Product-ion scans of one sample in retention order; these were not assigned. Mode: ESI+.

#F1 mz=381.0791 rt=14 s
| m/z | rel. int. |
|---|---|
| 128.0704 | 4 |
| 200.0440 | 6 |
| 202.1103 | 5 |
| 203.0518 | 70 |
| 205.0656 | 11 |
| 212.0932 | 7 |
| 230.1004 | 17 |
| 231.1023 | 4 |
| 363.1496 | 4 |
| 381.0789 | 100 |

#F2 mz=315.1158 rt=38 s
| m/z | rel. int. |
|---|---|
| 105.0327 | 41 |
| 137.0619 | 7 |
| 149.0591 | 100 |
| 150.0633 | 17 |
| 158.0791 | 11 |
| 165.0098 | 5 |
| 168.0985 | 4 |
| 185.0404 | 12 |

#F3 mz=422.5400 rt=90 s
| m/z | rel. int. |
|---|---|
| 130.9992 | 6 |
| 149.0109 | 7 |
| 185.0129 | 25 |
| 203.0218 | 57 |
| 221.0329 | 100 |
| 239.0437 | 18 |
| 249.0297 | 7 |
| 277.0592 | 76 |
| 278.0654 | 7 |
| 331.0698 | 6 |

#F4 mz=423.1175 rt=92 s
| m/z | rel. int. |
|---|---|
| 149.0117 | 7 |
| 185.0112 | 20 |
| 203.0227 | 55 |
| 221.0334 | 100 |
| 222.0356 | 7 |
| 239.0431 | 15 |
| 249.0271 | 8 |
| 277.0587 | 73 |
| 278.0642 | 9 |
| 331.0710 | 8 |

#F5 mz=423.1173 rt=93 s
| m/z | rel. int. |
|---|---|
| 131.0013 | 8 |
| 149.0103 | 9 |
| 185.0115 | 25 |
| 203.0227 | 67 |
| 221.0331 | 100 |
| 239.0437 | 21 |
| 249.0269 | 8 |
| 277.0591 | 91 |
| 278.0637 | 10 |
| 331.0688 | 10 |

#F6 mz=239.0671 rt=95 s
| m/z | rel. int. |
|---|---|
| 101.0229 | 54 |
| 115.0133 | 63 |
| 128.9852 | 46 |
| 147.0106 | 100 |
| 156.0186 | 53 |
| 156.9802 | 55 |
| 174.9915 | 68 |
| 193.0013 | 72 |
| 203.0228 | 65 |
| 221.0321 | 68 |

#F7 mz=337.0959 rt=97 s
| m/z | rel. int. |
|---|---|
| 101.0231 | 30 |
| 151.0175 | 10 |
| 153.0129 | 16 |
| 165.0485 | 8 |
| 181.0073 | 29 |
| 191.0281 | 100 |
| 192.0328 | 9 |
| 207.0810 | 9 |
| 209.0392 | 37 |
| 221.0347 | 10 |

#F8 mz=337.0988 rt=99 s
| m/z | rel. int. |
|---|---|
| 101.0228 | 23 |
| 137.0191 | 6 |
| 153.0116 | 10 |
| 165.0508 | 5 |
| 179.0484 | 7 |
| 181.0077 | 26 |
| 191.0292 | 100 |
| 192.0325 | 7 |
| 209.0397 | 34 |
| 235.0745 | 5 |

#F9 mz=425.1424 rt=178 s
| m/z | rel. int. |
|---|---|
| 91.0555 | 4 |
| 131.0004 | 7 |
| 147.0409 | 8 |
| 149.0164 | 5 |
| 167.0174 | 6 |
| 195.0299 | 5 |
| 213.1290 | 4 |
| 230.1422 | 4 |
| 277.0573 | 3 |
| 425.1414 | 100 |

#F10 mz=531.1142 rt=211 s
| m/z | rel. int. |
|---|---|
| 123.0416 | 3 |
| 331.0803 | 16 |
| 354.0362 | 3 |
| 368.9868 | 3 |
| 369.0595 | 100 |
| 370.0656 | 27 |
| 371.0639 | 7 |
| 531.1127 | 8 |

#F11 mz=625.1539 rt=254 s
| m/z | rel. int. |
|---|---|
| 393.9713 | 2 |
| 455.9880 | 2 |
| 463.1029 | 5 |
| 475.9934 | 2 |
| 477.9894 | 5 |
| 540.0057 | 12 |
| 558.0161 | 4 |
| 622.0283 | 100 |
| 623.0312 | 20 |

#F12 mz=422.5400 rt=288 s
| m/z | rel. int. |
|---|---|
| 131.0019 | 100 |
| 149.0101 | 63 |
| 167.0225 | 19 |
| 249.1146 | 26 |

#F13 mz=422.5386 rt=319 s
| m/z | rel. int. |
|---|---|
| 112.9892 | 13 |
| 131.0007 | 87 |
| 149.0123 | 100 |
| 167.0240 | 26 |

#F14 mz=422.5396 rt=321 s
| m/z | rel. int. |
|---|---|
| 98.9751 | 22 |
| 118.9971 | 21 |
| 130.9758 | 27 |
| 131.0001 | 100 |
| 149.0120 | 97 |
| 167.0203 | 43 |

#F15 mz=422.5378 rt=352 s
| m/z | rel. int. |
|---|---|
| 112.9915 | 30 |
| 131.0027 | 87 |
| 149.0117 | 100 |
| 167.0228 | 42 |
| 393.9754 | 23 |

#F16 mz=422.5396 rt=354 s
| m/z | rel. int. |
|---|---|
| 98.9758 | 16 |
| 131.0008 | 100 |
| 149.0109 | 67 |
| 167.0228 | 37 |
| 263.0836 | 24 |
| 309.0939 | 15 |

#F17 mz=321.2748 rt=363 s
| m/z | rel. int. |
|---|---|
| 149.0120 | 4 |
| 167.0276 | 5 |
| 209.1507 | 100 |
| 210.1501 | 12 |
| 321.2757 | 11 |

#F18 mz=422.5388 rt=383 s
| m/z | rel. int. |
|---|---|
| 131.0010 | 88 |
| 149.0137 | 100 |
| 167.0232 | 76 |
| 413.9815 | 36 |

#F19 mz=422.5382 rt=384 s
| m/z | rel. int. |
|---|---|
| 112.9908 | 23 |
| 131.0003 | 100 |
| 149.0106 | 94 |
| 167.0214 | 70 |

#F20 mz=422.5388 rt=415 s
| m/z | rel. int. |
|---|---|
| 131.0018 | 55 |
| 149.0121 | 100 |
| 167.0237 | 44 |
| 317.4945 | 21 |
| 376.5121 | 21 |

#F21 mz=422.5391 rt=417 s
| m/z | rel. int. |
|---|---|
| 131.0013 | 86 |
| 149.0110 | 100 |
| 167.0210 | 21 |
| 286.4882 | 19 |
| 317.4946 | 20 |
| 327.4965 | 31 |
| 328.4988 | 19 |

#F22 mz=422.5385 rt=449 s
| m/z | rel. int. |
|---|---|
| 131.0013 | 58 |
| 149.0108 | 100 |
| 167.0179 | 14 |
| 393.9687 | 14 |

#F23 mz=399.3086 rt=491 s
| m/z | rel. int. |
|---|---|
| 175.0129 | 4 |
| 231.0788 | 4 |
| 319.1910 | 3 |
| 337.2062 | 12 |
| 399.3089 | 100 |

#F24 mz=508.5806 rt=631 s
| m/z | rel. int. |
|---|---|
| 203.0520 | 8 |
| 254.2926 | 5 |
| 506.5660 | 16 |
| 508.5815 | 100 |

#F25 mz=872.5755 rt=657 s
| m/z | rel. int. |
|---|---|
| 190.9021 | 6 |
| 200.1171 | 4 |
| 203.0531 | 6 |
| 229.1430 | 3 |
| 475.2872 | 5 |
| 533.3327 | 3 |
| 591.3734 | 4 |
| 649.4160 | 4 |
| 707.4618 | 3 |
| 872.5755 | 100 |

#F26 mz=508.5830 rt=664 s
| m/z | rel. int. |
|---|---|
| 203.0544 | 4 |
| 506.5634 | 13 |
| 508.5815 | 100 |

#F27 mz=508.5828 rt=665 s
| m/z | rel. int. |
|---|---|
| 506.5660 | 13 |
| 508.5838 | 100 |

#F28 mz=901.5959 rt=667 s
| m/z | rel. int. |
|---|---|
| 203.1288 | 3 |
| 475.2805 | 4 |
| 533.3255 | 4 |
| 591.3655 | 3 |
| 649.4132 | 4 |
| 707.4612 | 4 |
| 765.5043 | 5 |
| 899.1072 | 3 |
| 899.6447 | 3 |
| 901.5967 | 100 |

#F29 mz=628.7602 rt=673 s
| m/z | rel. int. |
|---|---|
| 157.1020 | 4 |
| 190.8980 | 7 |
| 203.0551 | 4 |
| 389.2524 | 4 |
| 447.2875 | 5 |
| 467.3153 | 6 |
| 505.3314 | 5 |
| 621.4080 | 6 |
| 628.7563 | 100 |

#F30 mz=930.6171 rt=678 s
| m/z | rel. int. |
|---|---|
| 87.0445 | 5 |
| 533.3293 | 4 |
| 591.3717 | 4 |
| 649.4183 | 3 |
| 707.4523 | 5 |
| 823.5375 | 3 |
| 881.5811 | 3 |
| 928.1324 | 3 |
| 928.6395 | 3 |
| 930.6182 | 100 |

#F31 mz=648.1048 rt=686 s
| m/z | rel. int. |
|---|---|
| 337.1046 | 39 |
| 338.1056 | 5 |
| 505.3348 | 4 |
| 621.4208 | 4 |
| 648.1047 | 100 |

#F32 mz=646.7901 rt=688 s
| m/z | rel. int. |
|---|---|
| 337.1035 | 100 |
| 338.1132 | 13 |
| 447.2894 | 14 |
| 510.3229 | 12 |
| 621.4171 | 13 |
| 632.4233 | 15 |

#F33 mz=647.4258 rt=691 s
| m/z | rel. int. |
|---|---|
| 337.1042 | 78 |
| 338.1111 | 13 |
| 447.2934 | 17 |
| 632.7518 | 12 |
| 647.4248 | 100 |

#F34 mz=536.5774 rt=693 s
| m/z | rel. int. |
|---|---|
| 132.9917 | 1 |
| 203.0516 | 10 |
| 282.2800 | 3 |
| 284.2945 | 8 |
| 285.3098 | 1 |
| 336.8050 | 2 |
| 381.7993 | 4 |
| 426.7974 | 4 |
| 492.5519 | 3 |
| 536.5773 | 100 |

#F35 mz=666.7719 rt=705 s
| m/z | rel. int. |
|---|---|
| 158.9615 | 10 |
| 380.2451 | 8 |
| 389.2538 | 10 |
| 409.2644 | 9 |
| 452.7869 | 9 |
| 475.2944 | 9 |
| 505.3367 | 11 |
| 649.4229 | 9 |
| 651.4137 | 8 |
| 666.7673 | 100 |

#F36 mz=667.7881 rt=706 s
| m/z | rel. int. |
|---|---|
| 311.2928 | 5 |
| 380.2595 | 4 |
| 389.2546 | 4 |
| 447.2918 | 3 |
| 554.8700 | 3 |
| 667.7881 | 100 |

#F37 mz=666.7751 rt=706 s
| m/z | rel. int. |
|---|---|
| 158.9651 | 14 |
| 447.2869 | 11 |
| 467.3025 | 15 |
| 495.5698 | 15 |
| 666.7683 | 100 |

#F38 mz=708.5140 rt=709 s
| m/z | rel. int. |
|---|---|
| 203.0502 | 11 |
| 495.2677 | 61 |
| 496.2642 | 12 |
| 551.3276 | 81 |
| 552.3309 | 39 |
| 607.3907 | 100 |
| 608.3973 | 47 |
| 609.4019 | 8 |
| 663.4558 | 80 |
| 664.4550 | 42 |

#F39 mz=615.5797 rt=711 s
| m/z | rel. int. |
|---|---|
| 132.9866 | 2 |
| 207.0256 | 1 |
| 615.5817 | 100 |

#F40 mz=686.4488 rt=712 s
| m/z | rel. int. |
|---|---|
| 365.2266 | 3 |
| 423.2662 | 4 |
| 671.4604 | 3 |
| 683.4418 | 5 |
| 686.4478 | 100 |

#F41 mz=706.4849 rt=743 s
| m/z | rel. int. |
|---|---|
| 135.0031 | 5 |
| 203.0476 | 5 |
| 663.4539 | 4 |
| 706.4846 | 100 |

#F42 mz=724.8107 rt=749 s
| m/z | rel. int. |
|---|---|
| 423.2641 | 9 |
| 533.3279 | 11 |
| 539.3457 | 11 |
| 685.4350 | 19 |
| 686.4433 | 12 |
| 724.8168 | 100 |

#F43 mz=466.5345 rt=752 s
| m/z | rel. int. |
|---|---|
| 135.0036 | 4 |
| 466.5347 | 100 |

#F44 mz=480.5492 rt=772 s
| m/z | rel. int. |
|---|---|
| 135.0036 | 5 |
| 207.0197 | 6 |
| 480.5523 | 100 |

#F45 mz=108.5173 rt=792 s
| m/z | rel. int. |
|---|---|
| 57.9368 | 100 |
| 97.0104 | 62 |
| 101.9462 | 56 |
| 102.9537 | 40 |
| 106.0154 | 90 |

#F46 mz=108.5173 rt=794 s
| m/z | rel. int. |
|---|---|
| 57.9371 | 92 |
| 79.0013 | 43 |
| 87.0060 | 47 |
| 88.0048 | 52 |
| 90.9485 | 36 |
| 97.0083 | 98 |
| 98.9701 | 33 |
| 99.9475 | 88 |
| 102.9544 | 44 |
| 106.0143 | 100 |

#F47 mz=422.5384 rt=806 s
| m/z | rel. int. |
|---|---|
| 131.0014 | 55 |
| 149.0125 | 100 |
| 167.0238 | 30 |
| 393.9688 | 16 |
| 413.9752 | 13 |

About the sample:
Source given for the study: food fermentation metagenome
Instrument: maXis
Preparation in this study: Ethanol extraction of fermented liquids; C18 reversed-phase UHPLC, Bruker maXis Impact, positive polarity LC-MS/MS.
Extract: ethanol
Method: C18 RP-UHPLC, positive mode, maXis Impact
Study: GFOP - Food - Plate3 fermentedLQ
MassIVE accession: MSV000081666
